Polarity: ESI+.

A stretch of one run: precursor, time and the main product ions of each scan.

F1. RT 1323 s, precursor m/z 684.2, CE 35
strong (>30%): 341.1 342.2 429.0 430.0 431.0
medium (5-30%): 267.1 343.1 355.1 356.1 357.0
weak (<5%): 207.1 221.1 251.2 268.1 281.2 283.3 360.8 447.0

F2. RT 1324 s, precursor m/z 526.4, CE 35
strong (>30%): 327.1 509.1
weak (<5%): 177.0

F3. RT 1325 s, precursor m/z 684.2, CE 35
strong (>30%): 341.0 429.0
medium (5-30%): 355.0
weak (<5%): 221.2 267.1 281.1 325.0 358.8 444.9

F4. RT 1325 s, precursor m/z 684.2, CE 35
strong (>30%): 341.0 428.9 430.1
medium (5-30%): 342.1 355.0 356.1
weak (<5%): 207.1 221.2 251.1 267.0 268.1 281.1 325.0 326.0 358.6 359.8 445.0 445.9

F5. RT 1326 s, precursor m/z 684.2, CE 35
strong (>30%): 341.1 428.9 430.0 431.0
medium (5-30%): 267.1 342.1 343.1 355.2 356.2 357.0
weak (<5%): 251.1 269.1 281.2 325.1 327.1 360.8 444.9 446.9

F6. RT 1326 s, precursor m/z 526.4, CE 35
strong (>30%): 327.2 509.0

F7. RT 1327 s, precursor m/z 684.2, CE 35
strong (>30%): 341.1 429.0
medium (5-30%): 355.1
weak (<5%): 221.1 251.1 267.0 281.1 325.1 444.9

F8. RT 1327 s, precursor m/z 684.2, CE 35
strong (>30%): 341.0 429.0 430.0
medium (5-30%): 342.2 355.0 356.0
weak (<5%): 221.2 251.1 267.1 268.1 281.1 325.1 326.2 358.9 359.8 444.9 446.0

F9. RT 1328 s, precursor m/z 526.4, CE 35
strong (>30%): 327.2 509.0

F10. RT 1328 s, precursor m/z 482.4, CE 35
strong (>30%): 283.1 465.0
medium (5-30%): 464.3
weak (<5%): 177.2

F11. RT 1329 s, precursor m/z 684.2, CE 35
strong (>30%): 341.1 429.0
medium (5-30%): 355.0
weak (<5%): 221.1 267.1 281.1 325.1 358.7 444.9

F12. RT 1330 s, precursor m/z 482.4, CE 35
strong (>30%): 283.2 465.1

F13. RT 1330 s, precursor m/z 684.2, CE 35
strong (>30%): 341.0 342.1 429.0 430.1
medium (5-30%): 355.0 356.0
weak (<5%): 251.1 267.2 281.1 282.2 325.1 326.2 446.0

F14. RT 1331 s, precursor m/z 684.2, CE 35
strong (>30%): 341.0 429.0
medium (5-30%): 355.0
weak (<5%): 221.1 267.0 281.2 325.1 358.7 445.1

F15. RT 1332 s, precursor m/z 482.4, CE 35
strong (>30%): 283.2 465.0

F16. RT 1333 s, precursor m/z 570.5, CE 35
strong (>30%): 371.2 553.0
weak (<5%): 283.3 541.4

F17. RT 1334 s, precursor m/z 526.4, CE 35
strong (>30%): 327.2 509.0

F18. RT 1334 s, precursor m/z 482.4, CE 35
strong (>30%): 283.2 465.1
medium (5-30%): 464.5

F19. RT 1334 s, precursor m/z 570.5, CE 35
strong (>30%): 371.2
medium (5-30%): 552.5 553.1
weak (<5%): 177.1 265.1 283.3 541.6

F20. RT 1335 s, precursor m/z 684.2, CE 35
strong (>30%): 341.1 429.0
medium (5-30%): 355.1
weak (<5%): 221.1 267.0 281.1 325.1 358.9 444.9

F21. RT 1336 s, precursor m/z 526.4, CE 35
strong (>30%): 327.2 509.1
weak (<5%): 508.5

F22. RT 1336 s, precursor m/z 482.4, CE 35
strong (>30%): 283.2 465.0

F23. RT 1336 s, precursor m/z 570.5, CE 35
strong (>30%): 371.2
medium (5-30%): 552.5 553.1
weak (<5%): 177.2 541.6

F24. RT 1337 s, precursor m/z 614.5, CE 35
strong (>30%): 415.2
medium (5-30%): 597.0
weak (<5%): 221.1 309.2 327.2

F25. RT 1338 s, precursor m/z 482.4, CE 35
strong (>30%): 283.1 465.0

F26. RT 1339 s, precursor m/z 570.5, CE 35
strong (>30%): 371.3 553.2
weak (<5%): 177.2 283.2 541.6

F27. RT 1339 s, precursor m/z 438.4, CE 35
strong (>30%): 421.0
medium (5-30%): 239.1

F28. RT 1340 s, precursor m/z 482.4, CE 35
strong (>30%): 283.2 465.0

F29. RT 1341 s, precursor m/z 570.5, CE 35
strong (>30%): 371.2
medium (5-30%): 541.6 553.2
weak (<5%): 177.0 283.2 552.3

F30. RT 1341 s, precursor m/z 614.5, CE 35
strong (>30%): 415.3
medium (5-30%): 596.7 597.3
weak (<5%): 221.1 309.1 327.3 371.3

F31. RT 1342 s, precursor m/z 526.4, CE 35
strong (>30%): 327.1 509.0
weak (<5%): 177.1

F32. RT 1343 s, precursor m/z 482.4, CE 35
strong (>30%): 283.2 465.1

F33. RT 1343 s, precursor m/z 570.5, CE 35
strong (>30%): 371.2 553.0
weak (<5%): 283.2 327.3 541.6

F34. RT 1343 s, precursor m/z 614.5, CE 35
strong (>30%): 415.2
medium (5-30%): 597.1
weak (<5%): 327.2 371.3

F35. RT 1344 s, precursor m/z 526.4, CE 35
strong (>30%): 327.2 509.1

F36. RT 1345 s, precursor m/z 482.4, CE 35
strong (>30%): 283.2 465.0

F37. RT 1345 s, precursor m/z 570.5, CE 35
strong (>30%): 371.3
medium (5-30%): 553.0
weak (<5%): 265.0 283.2 327.3 541.6

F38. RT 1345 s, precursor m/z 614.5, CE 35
strong (>30%): 415.2
medium (5-30%): 596.6 597.2
weak (<5%): 309.1 327.2 371.1

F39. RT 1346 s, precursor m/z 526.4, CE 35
strong (>30%): 327.2 509.1
medium (5-30%): 508.5

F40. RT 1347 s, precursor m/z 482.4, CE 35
strong (>30%): 283.2 465.0

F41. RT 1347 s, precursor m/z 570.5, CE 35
strong (>30%): 371.2
medium (5-30%): 553.1
weak (<5%): 177.1 541.5

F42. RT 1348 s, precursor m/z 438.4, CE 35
strong (>30%): 421.0
medium (5-30%): 239.1

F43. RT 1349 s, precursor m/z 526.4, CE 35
strong (>30%): 327.2 509.0

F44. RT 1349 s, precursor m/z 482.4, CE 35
strong (>30%): 283.1 465.0

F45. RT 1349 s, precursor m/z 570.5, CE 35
strong (>30%): 371.2
medium (5-30%): 553.0
weak (<5%): 177.1 265.1 541.6

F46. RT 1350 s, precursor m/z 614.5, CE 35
strong (>30%): 415.3
medium (5-30%): 597.2
weak (<5%): 371.4 596.5

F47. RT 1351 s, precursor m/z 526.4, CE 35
strong (>30%): 327.2 509.0

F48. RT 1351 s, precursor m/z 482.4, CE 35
strong (>30%): 283.2 465.1
medium (5-30%): 464.4

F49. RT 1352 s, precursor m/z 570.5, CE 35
strong (>30%): 371.2
medium (5-30%): 553.2
weak (<5%): 353.2 541.5 552.5

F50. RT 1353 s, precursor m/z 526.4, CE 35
strong (>30%): 327.3 509.0

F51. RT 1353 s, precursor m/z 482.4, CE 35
strong (>30%): 283.2 465.0

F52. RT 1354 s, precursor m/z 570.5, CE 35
strong (>30%): 371.2
medium (5-30%): 553.1
weak (<5%): 177.1 283.3 541.3

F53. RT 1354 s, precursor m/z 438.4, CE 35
strong (>30%): 421.1
medium (5-30%): 239.1

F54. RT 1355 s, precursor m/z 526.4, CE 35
strong (>30%): 327.2 509.0

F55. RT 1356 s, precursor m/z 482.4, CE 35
strong (>30%): 283.2 465.0
medium (5-30%): 464.4

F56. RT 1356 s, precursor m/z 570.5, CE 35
strong (>30%): 371.2
medium (5-30%): 553.1
weak (<5%): 541.6 552.5

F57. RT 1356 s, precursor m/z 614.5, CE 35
strong (>30%): 415.2
medium (5-30%): 597.1
weak (<5%): 221.2 327.3 371.2 397.3

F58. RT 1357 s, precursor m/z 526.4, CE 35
strong (>30%): 327.2 509.0

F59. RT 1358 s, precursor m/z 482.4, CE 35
strong (>30%): 283.2 465.1

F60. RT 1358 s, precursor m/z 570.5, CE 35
strong (>30%): 371.2
medium (5-30%): 553.1
weak (<5%): 177.1 283.2 541.6 552.5

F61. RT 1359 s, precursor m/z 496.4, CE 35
strong (>30%): 283.2 479.1
weak (<5%): 297.2 465.0

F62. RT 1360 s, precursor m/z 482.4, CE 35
strong (>30%): 283.2 465.0

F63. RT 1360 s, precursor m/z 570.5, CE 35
strong (>30%): 371.2
medium (5-30%): 553.0
weak (<5%): 177.1 265.1

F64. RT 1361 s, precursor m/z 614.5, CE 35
strong (>30%): 415.3
medium (5-30%): 597.3
weak (<5%): 221.1 327.2 371.2 596.5

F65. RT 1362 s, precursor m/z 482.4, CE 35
strong (>30%): 283.2 465.2
medium (5-30%): 464.5

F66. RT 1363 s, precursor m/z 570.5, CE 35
strong (>30%): 371.2
medium (5-30%): 553.1
weak (<5%): 177.2 221.0 541.6

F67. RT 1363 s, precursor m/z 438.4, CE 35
strong (>30%): 421.0
medium (5-30%): 239.0

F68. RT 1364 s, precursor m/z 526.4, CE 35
strong (>30%): 327.2 509.1
medium (5-30%): 508.5

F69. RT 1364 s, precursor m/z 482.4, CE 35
strong (>30%): 283.2 465.0

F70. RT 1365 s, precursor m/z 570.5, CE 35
strong (>30%): 371.2
medium (5-30%): 553.0
weak (<5%): 177.1 283.2

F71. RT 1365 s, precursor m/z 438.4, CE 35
strong (>30%): 421.1
medium (5-30%): 239.1
weak (<5%): 407.2

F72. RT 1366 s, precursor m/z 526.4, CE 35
strong (>30%): 327.2 509.0

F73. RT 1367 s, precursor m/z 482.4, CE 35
strong (>30%): 283.2 465.0

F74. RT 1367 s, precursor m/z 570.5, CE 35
strong (>30%): 371.2
medium (5-30%): 553.1
